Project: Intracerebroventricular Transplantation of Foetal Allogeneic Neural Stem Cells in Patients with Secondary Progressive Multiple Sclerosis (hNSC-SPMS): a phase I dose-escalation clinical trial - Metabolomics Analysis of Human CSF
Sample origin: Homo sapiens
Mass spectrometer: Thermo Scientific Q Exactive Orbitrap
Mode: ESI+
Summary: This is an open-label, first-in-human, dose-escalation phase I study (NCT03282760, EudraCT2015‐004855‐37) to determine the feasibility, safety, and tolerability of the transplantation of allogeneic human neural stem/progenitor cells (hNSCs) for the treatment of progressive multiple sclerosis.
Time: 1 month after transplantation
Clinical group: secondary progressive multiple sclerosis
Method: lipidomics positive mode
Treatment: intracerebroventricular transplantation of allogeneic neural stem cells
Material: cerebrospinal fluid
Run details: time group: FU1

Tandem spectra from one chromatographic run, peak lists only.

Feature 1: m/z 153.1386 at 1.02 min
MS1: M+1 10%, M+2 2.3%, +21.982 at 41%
productMz <- c(153.1386, 82.9188)
rel <- c(100, 4)

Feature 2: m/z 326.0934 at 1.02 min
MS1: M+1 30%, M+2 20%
productMz <- c(261.0296, 213.1636, 300.9750, 161.0185, 100.1277, 71.9963, 117.1466)
rel <- c(100, 16, 15, 15, 14, 14, 14)

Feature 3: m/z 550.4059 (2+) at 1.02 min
productMz <- c(882.2195, 711.3422, 106.4147, 117.5718, 260.4051, 97.0625, 79.1111, 283.4507, 87.6282, 141.7411, 81.6652)
rel <- c(100, 98, 94, 92, 91, 90, 89, 83, 81, 79, 74)

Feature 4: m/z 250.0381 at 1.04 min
productMz <- c(229.0019, 227.0222, 145.0143, 207.8144, 145.9387, 74.0648)
rel <- c(100, 93, 61, 50, 50, 38)

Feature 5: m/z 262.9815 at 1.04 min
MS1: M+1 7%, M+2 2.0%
productMz <- c(179.0766, 161.0661, 119.0193, 137.0295, 104.9928, 181.8110, 137.8693)
rel <- c(100, 98, 93, 74, 68, 12, 10)

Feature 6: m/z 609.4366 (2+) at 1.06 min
productMz <- c(911.1470, 89.0603, 735.6981, 133.0860, 109.4847, 176.2763, 87.8989, 92.1624, 101.0049, 84.7823)
rel <- c(100, 88, 83, 75, 67, 63, 61, 58, 58, 57)

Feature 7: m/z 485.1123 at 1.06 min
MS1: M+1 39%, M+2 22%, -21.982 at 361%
productMz <- c(485.1092, 399.7144, 166.9800, 65.9749, 293.9824)
rel <- c(100, 83, 78, 76, 73)

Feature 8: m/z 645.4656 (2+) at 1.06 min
productMz <- c(92.1547, 276.2710, 130.2059, 541.2339, 336.6263, 119.6845, 143.7423, 162.6115, 100.7974)
rel <- c(100, 64, 55, 55, 52, 51, 50, 50, 50)

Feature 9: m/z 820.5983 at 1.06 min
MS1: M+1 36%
productMz <- c(348.6797, 768.9934, 89.0598, 120.0420, 109.0106)
rel <- c(100, 100, 99, 86, 82)

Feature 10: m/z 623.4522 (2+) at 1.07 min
productMz <- c(922.6980, 351.6830, 241.0701, 105.7583, 118.4986, 97.9444, 93.1577)
rel <- c(100, 96, 88, 81, 74, 73, 69)

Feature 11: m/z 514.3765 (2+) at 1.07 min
productMz <- c(745.7059, 496.4848, 133.9034, 127.3315, 221.0819, 253.8681, 298.8081, 315.2799, 83.6956, 74.0676, 80.2981)
rel <- c(100, 95, 90, 85, 84, 83, 83, 80, 67, 65, 63)

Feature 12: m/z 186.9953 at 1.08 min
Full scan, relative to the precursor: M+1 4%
productMz <- c(104.9927, 121.0171, 69.9635, 139.0268, 60.9118)
rel <- c(100, 10, 7, 6, 5)

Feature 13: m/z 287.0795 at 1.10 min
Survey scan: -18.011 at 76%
productMz <- c(227.0218, 227.0411, 96.9671, 168.1188, 89.9847, 104.9930, 62.9827)
rel <- c(100, 68, 42, 38, 35, 35, 34)

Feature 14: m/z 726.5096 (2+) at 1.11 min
productMz <- c(517.8048, 1401.8101, 926.7650, 1074.6768, 283.1106, 456.4505, 109.5958, 111.7400, 144.6696)
rel <- c(100, 91, 87, 84, 79, 79, 77, 75, 69)

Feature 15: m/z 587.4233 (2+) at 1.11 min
productMz <- c(89.0604, 843.1765, 981.5349, 630.2003, 250.1077, 165.7465, 96.0598, 210.5112)
rel <- c(100, 91, 84, 77, 69, 69, 69, 66)

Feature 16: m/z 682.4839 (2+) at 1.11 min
productMz <- c(1121.8451, 796.9659, 752.1562, 553.1193, 391.0637, 525.7310, 511.3834, 427.2786, 219.3511, 112.1265)
rel <- c(100, 91, 88, 86, 85, 80, 80, 79, 79, 76)

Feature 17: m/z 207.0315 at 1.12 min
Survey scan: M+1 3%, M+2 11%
productMz <- c(143.0364, 161.0468, 178.2445, 63.2601, 168.4971, 57.8128, 60.6633, 90.5744, 70.3116, 62.3545, 53.0241, 55.8393, 52.8106)
rel <- c(100, 76, 35, 33, 31, 30, 29, 27, 26, 26, 25, 24, 23)

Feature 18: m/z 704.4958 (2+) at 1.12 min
productMz <- c(852.2134, 153.7506, 154.8185, 163.1048, 133.0848)
rel <- c(100, 73, 70, 57, 57)

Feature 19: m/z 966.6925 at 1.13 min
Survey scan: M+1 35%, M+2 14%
productMz <- c(399.4252, 950.7404, 719.2545, 139.9525)
rel <- c(100, 95, 92, 80)

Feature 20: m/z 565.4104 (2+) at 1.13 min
productMz <- c(514.9719, 769.1479, 151.6074, 620.8736, 500.2812, 253.3434, 101.5161, 91.7565, 84.6602)
rel <- c(100, 89, 87, 80, 79, 79, 77, 70, 64)

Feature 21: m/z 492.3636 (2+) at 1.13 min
productMz <- c(874.2117, 445.4859, 523.3375, 770.9650, 702.1146, 188.5291, 176.6637, 70.2104)
rel <- c(100, 95, 85, 81, 80, 74, 71, 65)

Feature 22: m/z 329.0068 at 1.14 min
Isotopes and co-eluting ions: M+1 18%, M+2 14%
productMz <- c(104.9928, 247.0053, 227.0225, 302.3504, 134.9077, 62.0259)
rel <- c(100, 30, 18, 7, 7, 7)

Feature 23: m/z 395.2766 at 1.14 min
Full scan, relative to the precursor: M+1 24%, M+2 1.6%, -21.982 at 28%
productMz <- c(395.2793, 340.9778, 100.0419, 67.9781)
rel <- c(100, 15, 15, 13)

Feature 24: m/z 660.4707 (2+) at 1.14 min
productMz <- c(823.4622, 577.8244, 784.5399, 163.1793, 311.3421, 532.3278, 104.2147, 95.9733, 675.0631, 129.8121, 91.2832, 156.1648)
rel <- c(100, 93, 90, 84, 83, 82, 80, 80, 80, 76, 74, 74)

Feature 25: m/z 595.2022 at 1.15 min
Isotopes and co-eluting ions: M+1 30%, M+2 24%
productMz <- c(59.0612, 381.2487, 196.9358, 408.3328)
rel <- c(100, 51, 47, 47)

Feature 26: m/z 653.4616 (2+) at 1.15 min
productMz <- c(258.5328, 1202.2756, 866.5217, 904.7619, 361.3947, 131.8914, 230.4341, 225.6369, 91.0010, 90.3458)
rel <- c(100, 92, 89, 85, 85, 78, 76, 72, 68, 63)

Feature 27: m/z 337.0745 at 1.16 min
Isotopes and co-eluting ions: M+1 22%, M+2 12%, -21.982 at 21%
productMz <- c(337.0746, 151.8761, 327.7663, 68.8909, 103.9228, 54.0556, 160.0561)
rel <- c(100, 2, 2, 2, 2, 2, 2)

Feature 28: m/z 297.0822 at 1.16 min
productMz <- c(283.0302, 281.0510, 266.9990, 91.0580, 225.0432, 73.0475, 265.0210, 281.0799, 229.0011)
rel <- c(100, 27, 22, 21, 13, 6, 5, 2, 2)

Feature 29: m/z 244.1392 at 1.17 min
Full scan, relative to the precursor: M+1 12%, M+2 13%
productMz <- c(119.0192, 161.0659, 179.0764, 137.0295, 142.0350, 160.0456, 101.0091, 184.0821, 179.0527, 124.0248, 150.1863)
rel <- c(100, 85, 75, 62, 58, 31, 7, 5, 3, 3, 2)

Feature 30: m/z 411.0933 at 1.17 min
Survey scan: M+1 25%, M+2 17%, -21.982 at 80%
productMz <- c(411.0936, 104.9928, 247.0050, 201.8594, 73.9755, 220.0158)
rel <- c(100, 3, 2, 2, 2, 1)

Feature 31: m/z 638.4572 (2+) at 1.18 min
productMz <- c(427.3971, 985.7311, 1208.9437, 811.9590, 830.8487, 506.9915, 174.9019, 104.0233)
rel <- c(100, 94, 90, 83, 83, 81, 76, 74)

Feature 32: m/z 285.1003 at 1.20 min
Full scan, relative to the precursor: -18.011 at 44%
productMz <- c(227.0402, 225.0426, 225.0618, 227.0211, 229.0201, 226.0437, 229.0004, 224.0650, 268.9780, 247.0108, 223.0640)
rel <- c(100, 97, 57, 14, 11, 10, 8, 4, 3, 3, 2)

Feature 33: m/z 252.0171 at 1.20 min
productMz <- c(168.0553, 167.0554, 229.0011, 247.0116, 210.1031, 150.0446, 230.9986, 249.0106, 229.0190, 209.1032, 181.1254, 192.9046, 50.0364)
rel <- c(100, 66, 58, 37, 27, 14, 13, 9, 9, 7, 7, 6, 5)

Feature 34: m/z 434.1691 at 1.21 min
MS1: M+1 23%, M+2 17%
productMz <- c(91.0579, 187.1796, 360.2172, 334.3474, 62.9825, 302.6949, 259.7772)
rel <- c(100, 92, 92, 84, 78, 73, 70)

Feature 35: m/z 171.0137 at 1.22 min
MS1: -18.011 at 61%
productMz <- c(89.0716, 72.0452, 171.0140, 84.0414)
rel <- c(100, 95, 60, 39)

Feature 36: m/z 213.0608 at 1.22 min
productMz <- c(171.0317, 171.0143, 171.0479, 110.9851, 107.9255, 67.9804)
rel <- c(100, 61, 19, 19, 18, 16)

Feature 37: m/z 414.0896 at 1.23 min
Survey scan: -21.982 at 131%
productMz <- c(414.0916, 91.0580, 73.0473, 287.1653, 70.9975, 291.8299, 71.0434)
rel <- c(100, 34, 12, 11, 11, 10, 9)

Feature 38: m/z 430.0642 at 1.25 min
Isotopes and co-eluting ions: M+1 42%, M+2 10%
productMz <- c(372.2001, 397.2996, 332.1642, 145.8767)
rel <- c(100, 98, 97, 90)

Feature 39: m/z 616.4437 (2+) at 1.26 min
productMz <- c(89.0603, 777.7367, 1001.3448, 103.0764, 688.0904, 116.7832, 299.1834, 128.7614, 95.6683)
rel <- c(100, 87, 69, 68, 67, 62, 60, 60, 54)

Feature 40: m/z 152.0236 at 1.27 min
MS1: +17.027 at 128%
productMz <- c(50.7588, 93.7230, 94.5675, 50.5346, 55.2957, 53.9911, 52.2612)
rel <- c(100, 99, 97, 91, 88, 80, 80)
